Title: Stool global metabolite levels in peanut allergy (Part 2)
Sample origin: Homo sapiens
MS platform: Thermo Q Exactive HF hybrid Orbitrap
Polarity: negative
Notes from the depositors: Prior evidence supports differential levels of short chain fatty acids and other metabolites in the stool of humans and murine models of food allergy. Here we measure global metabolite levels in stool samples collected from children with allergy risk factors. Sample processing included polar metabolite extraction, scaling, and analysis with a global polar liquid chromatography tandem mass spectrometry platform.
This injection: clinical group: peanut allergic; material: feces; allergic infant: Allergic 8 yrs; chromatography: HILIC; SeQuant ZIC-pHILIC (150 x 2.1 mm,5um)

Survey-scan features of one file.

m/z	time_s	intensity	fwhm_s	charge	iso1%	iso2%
166.0978	261	6.7e4	5	-	-	-
94.0287	261	6.6e4	12	-	-	-
242.1028	261	6.5e4	5	-	-	-
212.0926	261	6.3e4	11	-	-	-
398.8575	261	5.5e4	25	-	-	-
316.1268	263	1.7e5	38	-	-	-
103.0653	263	1.5e5	5	-	-	-
101.0232	263	1.4e5	22	-	-	-
456.0233	263	1.2e5	30	-	-	-
103.0666	263	1.1e5	7	-	-	-
244.1126	263	1.0e5	12	-	-	-
316.1877	263	9.0e4	21	-	-	-
281.2486	263	7.5e4	6	-	-	-
249.3848	263	7.1e4	15	-	-	-
311.1134	263	6.7e4	8	-	-	-
92.0575	264	3.0e5	33	-	-	-
100.9850	264	2.6e5	10	-	-	-
175.0606	264	1.7e5	33	-	-	-
85.0284	264	9.3e4	19	-	-	-
163.0948	264	8.8e4	8	-	-	-
116.0709	264	8.3e4	8	-	-	-
149.0887	264	8.0e4	19	-	-	-
359.0303	264	7.8e4	29	-	-	-
233.1546	264	5.8e4	23	-	-	-
250.1039	264	5.8e4	9	-	-	-
100.8380	264	5.2e4	29	-	-	-
107.8790	264	4.3e4	6	-	-	-
100.8190	265	1.7e5	13	-	-	-
101.3012	265	1.6e5	19	-	-	-
129.0550	265	1.5e5	19	-	-	-
229.1191	265	1.1e5	37	-	-	-
191.0571	265	1.0e5	30	-	-	-
170.0816	265	1.0e5	31	-	-	-
159.0658	265	9.8e4	8	-	-	-
169.9911	265	8.7e4	13	-	-	-
151.0228	265	8.4e4	23	-	-	-
183.0658	265	7.4e4	10	-	-	-
234.1689	265	7.2e4	21	-	-	-
188.0347	265	6.2e4	6	-	-	-
453.3218	265	6.1e4	14	-	-	-
